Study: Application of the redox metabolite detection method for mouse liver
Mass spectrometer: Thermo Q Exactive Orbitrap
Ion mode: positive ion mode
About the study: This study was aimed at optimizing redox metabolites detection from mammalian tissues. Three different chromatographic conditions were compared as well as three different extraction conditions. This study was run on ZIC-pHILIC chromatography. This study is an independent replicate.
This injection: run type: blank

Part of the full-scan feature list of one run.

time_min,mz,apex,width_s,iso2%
18.13,440.875,1.3e4,17,-
18.13,108.044,1.3e4,9,-
18.16,157.029,2.1e4,94,-
18.16,112.112,2.0e4,59,-
18.16,125.060,1.8e4,57,-
18.16,297.948,1.8e4,33,-
18.16,196.105,1.6e4,21,-
18.16,277.957,1.5e4,12,-
18.16,189.122,1.4e4,11,-
18.16,112.076,1.3e4,11,-
18.19,337.940,2.0e4,47,-
18.19,221.138,1.8e4,39,-
18.19,121.086,1.7e4,30,-
18.19,220.920,1.5e4,14,-
18.19,127.087,1.5e4,35,-
18.19,141.127,1.3e4,14,-
18.21,344.227,1.9e4,20,-
18.21,416.871,1.8e4,21,-
18.21,275.978,1.6e4,24,-
18.21,260.997,1.6e4,75,-
18.21,96.044,1.4e4,15,-
18.21,75.094,1.3e4,32,-
18.21,422.337,1.2e4,15,-
18.24,210.196,2.5e4,113,-
18.24,194.154,2.2e4,36,-
18.24,208.133,2.0e4,17,-
18.24,88.112,1.9e4,17,-
18.24,184.133,1.6e4,30,-
18.24,476.198,1.6e4,14,-
18.24,230.140,1.6e4,17,-
18.24,225.148,1.5e4,8,-
18.24,312.228,1.4e4,11,-
18.26,137.096,2.2e4,115,-
18.26,236.164,1.7e4,17,-
18.26,698.254,1.3e4,14,-
18.29,157.086,2.6e4,44,-
18.29,125.107,2.1e4,45,-
18.29,166.046,1.8e4,15,-
18.29,412.850,1.8e4,17,-
18.31,352.971,1.9e4,14,-
18.31,180.102,1.9e4,160,-
18.34,400.883,2.6e4,134,-
18.34,526.431,2.0e4,92,-
18.34,201.160,2.0e4,69,-
18.34,137.071,1.8e4,38,-
18.34,254.175,1.7e4,38,-
18.34,156.991,1.6e4,9,-
18.34,221.117,1.3e4,14,-
18.36,268.190,1.9e4,15,-
18.36,167.154,1.8e4,30,-
18.36,145.122,1.7e4,21,-
18.36,227.200,1.7e4,42,-
18.36,300.201,1.7e4,18,-
18.36,196.105,1.7e4,11,-
18.36,138.066,1.6e4,41,-
18.36,143.154,1.5e4,17,-
18.36,159.100,1.4e4,8,-
18.39,221.074,2.1e4,56,-
18.39,269.004,2.0e4,21,-
18.39,359.922,1.9e4,27,-
18.39,150.091,1.9e4,125,-
18.39,166.086,1.6e4,39,-
18.39,293.174,1.4e4,20,-
18.39,255.232,1.4e4,21,-
18.39,352.937,1.2e4,11,-
18.41,251.046,2.2e4,125,-
18.41,360.864,2.1e4,18,-
18.41,234.134,1.7e4,9,-
18.41,312.900,1.4e4,26,-
18.41,112.076,1.4e4,12,-
18.41,235.154,1.3e4,24,-
18.41,353.917,1.3e4,12,-
18.41,200.173,1.1e4,11,-
18.44,224.084,2.3e4,89,-
18.44,499.205,2.0e4,84,-
18.44,212.149,1.8e4,12,-
18.44,760.218,1.6e4,17,-
18.44,211.096,1.5e4,18,-
18.44,96.044,1.4e4,14,-
18.44,250.892,1.3e4,17,-
18.44,212.100,1.3e4,14,-
18.46,294.206,1.8e4,21,-
18.46,256.933,1.6e4,11,-
18.46,173.081,1.6e4,23,-
18.46,185.092,1.3e4,14,-
18.46,181.159,1.3e4,11,-
18.49,152.071,1.7e4,15,-
18.49,120.089,1.7e4,32,-
18.49,240.931,1.6e4,6,-
18.49,550.217,1.5e4,54,-
18.49,99.055,1.4e4,32,-
18.51,374.866,1.8e4,9,-
18.54,155.070,1.8e4,44,-
18.54,118.065,1.6e4,32,-
18.54,156.077,1.4e4,83,-
18.56,151.075,2.1e4,95,-
18.56,234.149,1.9e4,118,-
18.56,182.009,1.7e4,23,-
18.56,298.959,1.6e4,14,-
18.56,288.195,1.5e4,32,-
18.56,444.846,1.5e4,6,-
18.59,177.112,2.3e4,133,-
18.59,180.003,2.2e4,110,-
18.59,309.227,1.5e4,18,-
18.59,570.456,1.5e4,17,-
18.59,380.337,1.4e4,12,-
18.61,254.175,2.0e4,18,-
18.61,200.128,1.9e4,33,-
18.61,133.101,1.8e4,11,-
18.61,424.363,1.5e4,21,-
18.61,241.216,1.2e4,11,-
18.61,193.134,1.1e4,11,-
18.64,88.112,1.6e4,11,-
18.64,142.006,1.5e4,17,-
18.64,440.875,1.4e4,56,-
18.64,422.838,1.2e4,15,-
18.64,126.128,1.2e4,12,-
18.66,116.016,1.8e4,15,-
18.66,199.997,1.3e4,21,-
18.66,208.133,1.3e4,14,-
18.69,235.154,2.0e4,44,-
18.69,174.112,1.9e4,88,-
18.69,476.198,1.6e4,26,-
18.69,193.122,1.6e4,39,-
18.69,193.159,1.4e4,65,-
18.69,210.170,1.1e4,14,-
18.71,159.138,2.2e4,139,-
18.71,220.919,1.8e4,54,-
18.71,124.097,1.8e4,69,-
18.71,251.047,1.4e4,23,-
18.74,153.066,1.9e4,35,-
18.74,279.180,1.6e4,15,-
18.74,173.081,1.2e4,14,-
18.76,179.990,2.4e4,158,-
18.76,278.269,2.3e4,223,-
18.76,175.097,1.8e4,23,-
18.76,344.227,1.5e4,9,-
18.79,314.147,2.1e4,21,-
18.79,111.117,1.7e4,41,-
18.79,317.149,1.6e4,35,-
18.79,380.241,1.6e4,24,-
18.79,412.850,1.6e4,30,-
18.79,305.268,1.5e4,27,-
18.79,179.128,1.4e4,20,-
18.79,156.991,1.2e4,8,-
18.81,260.912,2.4e4,118,-
18.81,154.123,2.2e4,95,-
18.81,112.112,2.1e4,35,-
18.81,759.220,2.0e4,29,-
18.81,686.199,1.9e4,33,-
18.81,124.041,1.8e4,57,-
18.81,268.190,1.7e4,24,-
18.81,127.087,1.5e4,24,-
18.81,116.002,1.4e4,21,-
18.81,273.167,1.3e4,17,-
18.81,306.264,1.0e4,11,-
18.84,136.076,2.6e4,195,-
18.84,342.861,1.9e4,20,-
18.84,141.066,1.7e4,45,-
18.84,145.122,1.5e4,12,-
18.84,212.100,1.4e4,12,-
18.84,202.144,1.3e4,20,-
18.86,145.019,1.7e4,45,-
18.86,299.956,1.6e4,9,-
18.89,87.044,2.3e4,84,-
18.89,198.962,1.9e4,32,-
18.89,416.871,1.9e4,30,-
18.89,118.050,1.6e4,11,-
18.91,195.138,1.8e4,89,-
18.91,339.131,1.8e4,29,-
18.91,143.070,1.4e4,6,-
18.91,212.149,1.1e4,11,-
18.91,262.938,1.0e4,11,-
18.94,359.922,1.7e4,11,-
18.94,405.299,1.7e4,20,-
18.94,137.025,1.5e4,12,-
18.94,75.094,1.5e4,15,-
18.94,111.081,1.3e4,18,-
18.94,444.331,1.3e4,24,-
18.96,133.101,1.7e4,17,-
18.96,164.128,1.4e4,11,-
18.99,125.038,2.1e4,48,-
18.99,664.462,2.0e4,59,-
18.99,164.107,1.7e4,100,-
18.99,141.127,1.6e4,29,-
18.99,137.071,1.5e4,15,-
19.01,285.200,1.7e4,9,-
19.01,231.159,1.5e4,11,-
19.01,460.823,1.3e4,9,-
19.04,157.086,2.7e4,36,-
19.04,183.138,2.3e4,348,-
19.04,213.185,1.9e4,32,-
19.04,151.075,1.8e4,36,-
19.04,96.044,1.5e4,17,-
19.04,170.093,1.5e4,23,-
19.04,488.300,1.4e4,9,-
19.04,462.857,1.1e4,17,-
19.07,322.295,1.9e4,21,-
19.07,294.206,1.8e4,41,-
19.07,182.009,1.8e4,33,-
